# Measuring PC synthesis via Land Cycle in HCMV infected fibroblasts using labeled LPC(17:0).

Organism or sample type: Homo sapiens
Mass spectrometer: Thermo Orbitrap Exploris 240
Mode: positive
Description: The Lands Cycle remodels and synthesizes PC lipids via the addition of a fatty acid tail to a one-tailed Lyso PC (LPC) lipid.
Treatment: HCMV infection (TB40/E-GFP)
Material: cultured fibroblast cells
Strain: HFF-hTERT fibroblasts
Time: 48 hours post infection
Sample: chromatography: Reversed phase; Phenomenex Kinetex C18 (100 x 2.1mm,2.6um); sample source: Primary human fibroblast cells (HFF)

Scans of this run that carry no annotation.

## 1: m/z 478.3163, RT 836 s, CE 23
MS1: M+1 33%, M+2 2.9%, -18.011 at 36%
```text
190.782:16.8
202.078:100.0
203.083:19.1
224.809:14.7
279.312:15.5
376.870:16.2
469.170:17.2
```

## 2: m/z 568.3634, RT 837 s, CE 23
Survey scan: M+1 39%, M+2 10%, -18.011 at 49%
```text
100.138:21.1
190.998:20.2
195.018:21.1
202.078:100.0
303.987:22.9
304.008:18.9
466.563:20.6
471.244:19.1
483.272:69.1
```

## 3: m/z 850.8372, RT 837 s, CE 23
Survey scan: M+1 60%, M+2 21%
```text
102.128:39.3
136.038:13.3
202.078:74.3
205.004:10.9
247.123:11.9
454.327:13.3
547.294:14.3
551.503:66.9
577.518:100.0
```

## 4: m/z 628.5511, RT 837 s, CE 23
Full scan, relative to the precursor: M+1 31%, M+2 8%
```text
83.870:26.8
88.112:30.3
90.933:27.8
104.910:35.1
111.867:26.1
189.079:25.4
193.820:28.5
202.078:100.0
230.758:26.7
489.802:30.4
510.584:29.6
584.521:27.8
601.866:26.3
614.829:23.3
```

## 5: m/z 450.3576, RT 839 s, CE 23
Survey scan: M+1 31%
```text
61.010:14.2
107.878:14.9
115.847:18.7
202.077:100.0
203.082:22.9
```

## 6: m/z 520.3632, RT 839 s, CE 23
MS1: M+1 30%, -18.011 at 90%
```text
75.011:22.5
99.043:26.5
107.106:21.1
112.901:27.2
202.078:100.0
221.852:22.2
222.025:22.6
282.229:21.1
299.724:21.8
339.239:21.3
342.906:21.8
389.215:19.2
405.830:26.0
434.921:20.4
444.812:24.7
454.485:22.1
```

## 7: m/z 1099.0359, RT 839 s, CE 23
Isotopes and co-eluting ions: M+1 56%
```text
202.078:100.0
401.831:17.8
482.541:19.5
711.016:18.5
724.528:18.2
```

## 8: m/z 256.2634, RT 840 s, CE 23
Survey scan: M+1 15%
```text
256.186:0.9
256.263:100.0
```

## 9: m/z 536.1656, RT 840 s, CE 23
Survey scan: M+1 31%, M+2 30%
```text
164.057:19.7
202.078:100.0
281.051:51.8
298.026:19.8
299.062:58.4
403.933:24.2
410.304:20.9
415.037:44.0
435.672:21.2
454.992:18.8
503.107:35.1
```

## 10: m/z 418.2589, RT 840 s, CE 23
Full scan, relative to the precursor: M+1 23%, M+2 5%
```text
71.084:25.6
188.808:22.3
202.077:100.0
```

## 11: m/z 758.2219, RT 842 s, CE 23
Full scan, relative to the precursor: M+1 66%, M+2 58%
```text
149.045:12.4
167.056:7.2
184.073:6.1
202.078:10.4
221.084:20.4
225.043:6.7
239.095:19.8
281.051:39.4
295.103:9.1
299.062:100.0
341.018:8.6
355.070:44.4
359.028:33.2
415.036:41.8
429.089:55.4
475.003:4.8
503.107:50.5
758.219:9.2
```

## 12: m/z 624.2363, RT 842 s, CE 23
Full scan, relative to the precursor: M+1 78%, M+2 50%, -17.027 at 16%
```text
77.975:19.4
202.078:100.0
221.085:27.5
239.095:35.0
295.104:29.6
431.660:20.8
```

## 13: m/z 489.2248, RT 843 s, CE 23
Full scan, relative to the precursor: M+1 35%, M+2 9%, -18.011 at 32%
```text
90.885:0.8
202.078:5.0
203.081:0.9
232.250:0.8
377.188:1.0
396.156:0.8
400.983:0.9
429.152:0.9
433.252:2.2
489.225:100.0
```

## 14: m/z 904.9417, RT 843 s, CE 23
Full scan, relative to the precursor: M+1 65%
```text
94.944:4.2
99.055:4.5
102.128:100.0
128.014:3.9
202.077:20.6
203.082:7.0
213.152:4.7
380.235:4.8
443.766:4.6
603.532:28.5
604.540:14.9
605.547:50.7
606.553:11.2
```

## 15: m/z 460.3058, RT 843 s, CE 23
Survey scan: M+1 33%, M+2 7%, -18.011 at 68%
```text
153.870:15.9
202.078:100.0
235.165:16.1
337.166:16.7
351.836:20.7
396.892:15.7
460.306:22.7
```

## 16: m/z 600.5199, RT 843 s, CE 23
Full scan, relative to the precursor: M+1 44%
```text
103.915:14.3
202.078:100.0
333.790:14.8
415.255:38.0
436.413:16.9
515.245:15.9
```

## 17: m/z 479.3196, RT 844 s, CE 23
```text
202.078:100.0
207.814:21.9
222.030:20.7
278.275:22.5
288.294:21.5
289.122:19.1
339.279:20.9
```

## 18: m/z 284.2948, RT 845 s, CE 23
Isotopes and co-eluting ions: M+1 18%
```text
202.078:1.1
284.295:100.0
```

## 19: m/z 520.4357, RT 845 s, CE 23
```text
66.013:13.1
101.135:13.3
199.093:13.8
202.078:100.0
249.758:13.0
267.795:13.4
315.256:15.3
344.847:13.5
477.777:15.4
494.246:15.2
```

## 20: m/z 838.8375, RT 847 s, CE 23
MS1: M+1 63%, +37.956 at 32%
```text
93.102:17.8
102.128:100.0
202.078:85.4
224.133:17.7
259.863:19.2
305.344:20.3
351.043:17.3
388.837:17.4
411.073:17.7
```

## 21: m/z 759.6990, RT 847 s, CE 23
```text
202.078:7.8
239.095:7.8
281.051:10.2
299.062:28.2
300.062:14.1
355.070:10.2
356.071:6.2
359.029:9.0
391.355:19.9
415.035:7.1
416.036:8.1
429.089:13.0
430.089:8.8
431.087:6.8
503.108:8.8
504.108:12.3
505.105:8.0
759.700:100.0
```

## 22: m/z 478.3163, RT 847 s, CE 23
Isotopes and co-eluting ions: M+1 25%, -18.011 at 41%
```text
68.911:23.1
107.050:18.2
188.771:21.3
202.078:100.0
212.100:19.6
394.904:22.3
```

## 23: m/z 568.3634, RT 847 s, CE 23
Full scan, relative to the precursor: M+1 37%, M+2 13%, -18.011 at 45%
```text
132.144:22.6
202.078:100.0
300.810:25.1
306.953:21.6
397.484:26.1
437.126:29.7
446.930:28.1
477.961:20.6
483.270:35.9
```

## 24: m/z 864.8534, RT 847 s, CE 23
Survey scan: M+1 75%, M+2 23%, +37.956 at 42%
```text
102.128:100.0
115.077:11.7
202.078:43.9
215.979:11.5
454.253:13.7
637.462:12.9
```

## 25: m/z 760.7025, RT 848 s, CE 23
```text
149.045:6.0
184.073:15.1
202.078:8.4
281.052:7.5
299.062:22.5
300.062:9.4
301.059:11.0
355.070:10.4
356.071:7.4
357.069:7.8
391.355:14.2
392.359:13.7
415.037:5.5
417.034:6.6
429.089:9.1
431.087:12.7
505.105:11.8
760.703:100.0
```

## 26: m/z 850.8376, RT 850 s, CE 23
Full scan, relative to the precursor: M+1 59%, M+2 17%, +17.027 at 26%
```text
144.887:9.7
172.103:8.3
202.078:32.1
276.862:8.2
376.082:8.0
455.388:8.8
528.326:10.5
551.503:49.3
577.520:100.0
579.534:10.6
794.732:10.0
```

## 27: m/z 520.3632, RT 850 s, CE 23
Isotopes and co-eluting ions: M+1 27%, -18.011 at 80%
```text
56.982:17.2
69.941:17.4
122.135:19.5
153.965:23.9
177.799:18.9
202.077:100.0
260.900:21.3
270.838:19.8
305.199:18.9
346.399:17.6
356.657:20.4
413.819:21.0
443.328:18.6
```

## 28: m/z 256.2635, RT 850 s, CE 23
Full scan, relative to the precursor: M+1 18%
```text
256.186:0.9
256.263:100.0
```

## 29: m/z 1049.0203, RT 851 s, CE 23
```text
202.078:100.0
246.113:19.8
292.122:20.7
697.333:19.3
```

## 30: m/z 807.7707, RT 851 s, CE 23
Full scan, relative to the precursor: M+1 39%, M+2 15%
```text
93.957:18.5
125.828:17.0
202.078:100.0
203.082:25.7
308.307:18.8
433.384:19.0
653.069:19.0
```

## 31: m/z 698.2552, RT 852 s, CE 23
```text
102.128:100.0
202.078:75.0
214.918:18.0
221.085:50.7
229.878:19.1
239.095:58.6
295.103:52.4
299.062:27.8
369.123:51.4
397.332:23.2
425.363:18.5
453.395:22.1
481.424:38.4
509.456:53.9
537.488:29.7
```

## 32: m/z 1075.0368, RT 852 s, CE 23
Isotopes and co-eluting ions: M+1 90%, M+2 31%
```text
119.191:21.0
162.076:23.7
202.078:100.0
251.669:19.9
901.287:26.8
```

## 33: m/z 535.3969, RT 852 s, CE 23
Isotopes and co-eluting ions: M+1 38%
```text
99.013:1.1
103.923:1.2
200.250:1.3
202.078:5.9
218.089:1.2
226.962:1.2
281.050:1.9
299.062:2.3
326.892:1.2
342.184:1.3
415.036:2.2
495.162:1.3
535.396:100.0
```

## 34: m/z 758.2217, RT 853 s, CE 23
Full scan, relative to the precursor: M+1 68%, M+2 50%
```text
149.045:12.0
167.056:6.0
184.073:6.7
202.077:13.9
221.085:17.1
225.043:9.9
239.095:19.6
281.051:35.1
295.104:10.2
299.062:100.0
341.019:11.9
355.070:42.1
359.029:30.5
415.037:30.7
429.088:58.2
475.004:4.9
503.107:51.0
758.225:6.1
```

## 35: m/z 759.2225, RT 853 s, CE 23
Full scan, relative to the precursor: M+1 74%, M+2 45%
```text
184.074:16.8
202.078:26.9
221.086:18.8
239.095:15.0
281.051:44.2
299.062:100.0
300.063:54.5
341.019:17.1
355.070:33.7
356.072:28.4
359.029:28.8
360.029:26.4
415.037:33.0
416.037:24.5
429.089:42.1
430.089:61.3
503.108:31.0
504.108:69.6
```

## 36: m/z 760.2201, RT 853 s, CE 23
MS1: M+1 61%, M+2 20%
```text
184.073:82.0
202.078:55.7
221.085:24.9
281.052:38.3
299.061:100.0
300.063:36.8
301.059:66.2
355.070:58.6
356.071:24.7
357.069:31.1
359.030:29.4
415.037:40.9
416.038:32.8
417.036:35.5
429.088:59.1
430.089:30.5
431.087:66.1
505.104:64.3
```

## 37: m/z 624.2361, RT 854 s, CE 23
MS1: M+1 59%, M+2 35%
```text
112.059:18.8
141.117:17.3
147.932:16.7
202.078:100.0
221.084:23.8
239.094:31.2
295.103:36.8
533.911:16.8
582.776:21.5
```

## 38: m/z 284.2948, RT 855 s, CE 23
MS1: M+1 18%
```text
202.078:1.1
284.295:100.0
```

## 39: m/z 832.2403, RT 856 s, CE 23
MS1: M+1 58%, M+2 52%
```text
102.061:5.4
125.097:6.0
202.078:20.7
221.085:14.9
229.948:5.3
239.095:18.1
281.051:12.5
299.062:29.0
355.070:100.0
359.030:11.6
415.038:7.1
423.910:6.2
429.090:11.0
484.723:6.4
503.109:9.1
505.905:5.3
663.754:5.9
724.708:6.6
```

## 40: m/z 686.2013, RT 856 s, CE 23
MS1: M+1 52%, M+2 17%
```text
149.045:6.7
202.078:19.8
221.084:15.6
225.042:7.9
239.095:14.6
299.062:7.9
341.019:6.3
343.016:6.5
355.069:37.6
356.070:19.8
357.067:36.7
359.028:26.6
360.029:13.5
361.026:15.7
429.088:51.5
430.090:37.8
431.086:100.0
686.202:16.1
```

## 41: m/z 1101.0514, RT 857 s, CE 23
```text
117.967:22.2
179.182:20.3
202.078:100.0
332.029:20.6
435.454:21.1
488.282:21.7
545.831:21.8
548.910:27.0
598.609:20.9
629.968:22.8
1003.038:25.1
1069.926:22.8
```

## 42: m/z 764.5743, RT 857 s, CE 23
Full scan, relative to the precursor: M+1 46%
```text
102.128:100.0
128.000:4.8
130.867:4.8
202.078:20.9
453.799:4.6
607.393:11.6
663.453:27.4
665.463:5.0
```

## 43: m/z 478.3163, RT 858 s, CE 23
```text
80.970:24.6
103.913:33.8
115.922:22.1
202.078:100.0
220.772:23.2
236.054:25.7
272.311:25.0
312.343:26.1
421.159:28.1
458.006:23.9
```

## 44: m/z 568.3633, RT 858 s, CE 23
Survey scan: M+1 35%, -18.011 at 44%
```text
102.855:25.7
188.024:20.6
202.078:100.0
483.273:72.0
```

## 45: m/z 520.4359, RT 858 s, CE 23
```text
76.075:23.8
91.034:17.0
93.965:21.0
142.955:21.0
144.902:20.7
172.185:22.9
202.078:100.0
216.836:17.7
224.026:18.2
247.971:21.5
299.062:23.3
333.963:19.9
373.690:19.4
375.121:18.8
395.108:17.9
498.582:21.5
```

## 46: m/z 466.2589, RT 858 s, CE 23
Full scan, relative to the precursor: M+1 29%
```text
112.871:19.5
126.884:21.7
202.078:100.0
381.167:37.8
```

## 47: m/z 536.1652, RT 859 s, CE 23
```text
57.976:16.4
202.078:100.0
247.866:16.7
278.192:16.2
281.051:31.0
299.062:51.8
345.843:20.0
415.037:40.6
425.088:17.0
503.106:32.1
```

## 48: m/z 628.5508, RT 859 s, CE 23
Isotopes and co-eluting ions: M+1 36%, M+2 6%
```text
202.077:100.0
```

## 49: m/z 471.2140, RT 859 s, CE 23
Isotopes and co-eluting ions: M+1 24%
```text
52.051:2.7
60.954:2.5
105.938:2.7
152.193:3.3
191.949:2.6
202.078:13.8
471.214:100.0
```

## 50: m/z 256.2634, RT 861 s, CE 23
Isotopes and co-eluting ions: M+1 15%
```text
202.078:0.6
256.263:100.0
```

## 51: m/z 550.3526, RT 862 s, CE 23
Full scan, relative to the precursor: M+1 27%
```text
202.078:100.0
341.371:20.3
435.668:17.7
496.151:18.7
```

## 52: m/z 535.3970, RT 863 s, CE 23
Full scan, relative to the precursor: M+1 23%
```text
58.956:1.4
153.844:1.1
158.913:1.2
202.078:6.3
243.861:1.1
261.068:1.2
268.178:1.3
281.052:1.4
299.062:3.1
322.349:1.1
350.220:1.2
472.174:1.3
503.108:1.6
535.396:100.0
```

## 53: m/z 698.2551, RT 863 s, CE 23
```text
92.918:16.1
99.022:15.0
102.128:90.8
202.077:100.0
221.084:21.8
239.094:27.9
266.757:14.9
295.103:39.7
325.866:16.4
369.122:63.1
397.331:20.6
425.362:15.6
453.395:17.8
509.456:27.7
537.488:37.7
623.777:17.7
640.780:17.1
681.431:16.9
```

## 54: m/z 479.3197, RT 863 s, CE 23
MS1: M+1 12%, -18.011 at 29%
```text
81.075:17.2
169.988:19.8
184.111:17.0
202.078:100.0
342.370:16.1
384.007:18.4
```

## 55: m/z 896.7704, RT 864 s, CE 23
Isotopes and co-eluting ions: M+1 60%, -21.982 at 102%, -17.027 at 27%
```text
94.874:3.7
139.873:3.5
142.934:4.0
184.179:3.7
194.055:4.2
202.078:18.8
203.082:5.0
231.184:4.0
458.259:3.9
597.488:16.2
599.503:100.0
600.505:8.3
601.325:4.2
601.515:6.1
792.828:4.1
823.696:4.3
```

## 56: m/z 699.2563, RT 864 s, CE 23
```text
90.973:12.0
102.128:100.0
103.131:11.9
104.083:9.2
114.095:9.4
202.078:47.7
225.868:10.3
239.095:12.6
269.712:10.0
291.876:10.0
295.104:17.9
369.123:17.9
397.332:18.7
481.426:12.5
509.456:29.3
510.464:10.1
537.487:24.7
581.488:10.1
```

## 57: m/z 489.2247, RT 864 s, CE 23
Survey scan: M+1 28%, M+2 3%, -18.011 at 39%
```text
104.988:0.9
131.884:0.7
202.077:4.3
242.292:0.8
255.167:0.9
350.132:0.9
370.018:0.7
373.945:0.8
377.189:1.2
405.076:0.7
418.994:1.1
433.250:2.4
489.225:100.0
```

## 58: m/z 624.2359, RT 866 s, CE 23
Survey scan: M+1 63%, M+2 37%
```text
101.073:15.7
105.027:16.1
112.141:17.9
202.078:100.0
217.245:17.7
221.085:18.5
239.095:31.0
295.104:26.4
523.928:15.6
545.786:19.9
```

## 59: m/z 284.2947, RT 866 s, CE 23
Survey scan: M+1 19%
```text
202.078:0.7
284.295:100.0
```

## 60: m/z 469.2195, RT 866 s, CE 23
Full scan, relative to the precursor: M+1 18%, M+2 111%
```text
50.970:3.5
59.998:2.8
79.003:3.1
82.911:2.8
202.078:12.3
287.108:3.6
469.220:100.0
```

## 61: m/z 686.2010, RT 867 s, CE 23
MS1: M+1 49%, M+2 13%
```text
202.078:22.1
203.081:7.0
221.085:8.3
225.043:7.1
239.095:11.4
241.093:8.1
295.102:9.5
299.062:9.2
355.070:31.5
356.070:9.3
357.067:33.8
359.029:18.9
360.029:13.3
361.026:25.1
429.089:47.2
430.090:32.7
431.086:100.0
686.203:17.9
```

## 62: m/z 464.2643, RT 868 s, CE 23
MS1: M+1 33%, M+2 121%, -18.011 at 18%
```text
72.067:16.3
95.965:17.2
132.019:16.0
151.833:15.0
202.078:100.0
286.757:16.8
442.186:16.7
```

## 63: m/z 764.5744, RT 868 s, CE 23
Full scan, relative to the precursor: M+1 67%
```text
102.128:100.0
103.094:3.8
202.078:17.1
203.081:5.7
265.154:4.2
607.390:10.6
663.453:12.0
```

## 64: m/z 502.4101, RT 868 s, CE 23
```text
64.019:19.1
149.045:19.6
202.078:100.0
203.082:27.6
238.132:17.9
281.052:33.0
299.062:62.6
415.036:21.6
```

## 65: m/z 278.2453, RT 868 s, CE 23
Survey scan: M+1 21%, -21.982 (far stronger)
```text
149.023:31.6
170.163:15.5
202.078:84.6
272.109:13.6
278.245:100.0
```

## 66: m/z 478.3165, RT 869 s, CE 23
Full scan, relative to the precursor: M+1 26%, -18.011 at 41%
```text
52.987:18.8
57.004:19.3
103.043:20.2
202.078:100.0
245.166:20.1
359.422:20.7
392.384:22.9
```

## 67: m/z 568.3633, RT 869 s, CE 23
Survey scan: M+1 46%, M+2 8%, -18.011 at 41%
```text
202.078:100.0
414.414:15.5
483.272:38.5
```

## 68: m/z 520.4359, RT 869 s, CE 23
```text
58.153:18.3
69.542:20.8
76.507:16.9
115.300:21.2
122.223:18.8
177.395:20.8
181.957:21.7
202.078:100.0
284.270:21.8
```

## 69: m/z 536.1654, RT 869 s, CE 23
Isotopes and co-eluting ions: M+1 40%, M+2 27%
```text
85.001:21.2
149.045:37.2
181.202:22.0
202.078:98.0
225.979:22.2
281.051:40.0
299.062:100.0
386.187:21.1
415.037:43.2
480.944:28.4
503.107:68.6
```

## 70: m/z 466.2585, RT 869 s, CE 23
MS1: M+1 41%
```text
108.096:16.4
182.229:12.9
202.078:100.0
283.000:13.9
297.675:15.9
433.204:14.8
```

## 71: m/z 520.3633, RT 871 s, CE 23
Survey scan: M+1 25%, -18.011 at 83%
```text
66.925:20.2
80.064:22.0
85.080:20.7
157.043:20.8
202.078:100.0
232.097:20.9
326.888:26.4
327.998:21.0
433.287:23.2
```

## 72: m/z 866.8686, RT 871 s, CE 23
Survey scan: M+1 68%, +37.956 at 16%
```text
102.128:100.0
202.078:89.0
349.297:16.7
366.906:16.0
369.328:20.0
372.738:18.3
399.914:21.6
421.771:19.5
422.345:19.2
528.989:19.0
```

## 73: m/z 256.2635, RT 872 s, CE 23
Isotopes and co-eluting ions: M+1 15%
```text
256.263:100.0
```

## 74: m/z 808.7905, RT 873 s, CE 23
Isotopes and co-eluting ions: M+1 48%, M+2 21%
```text
142.990:20.3
161.944:23.6
165.936:23.3
202.078:100.0
217.987:20.8
320.733:20.3
369.351:34.6
423.068:21.2
454.321:20.6
548.133:23.1
```
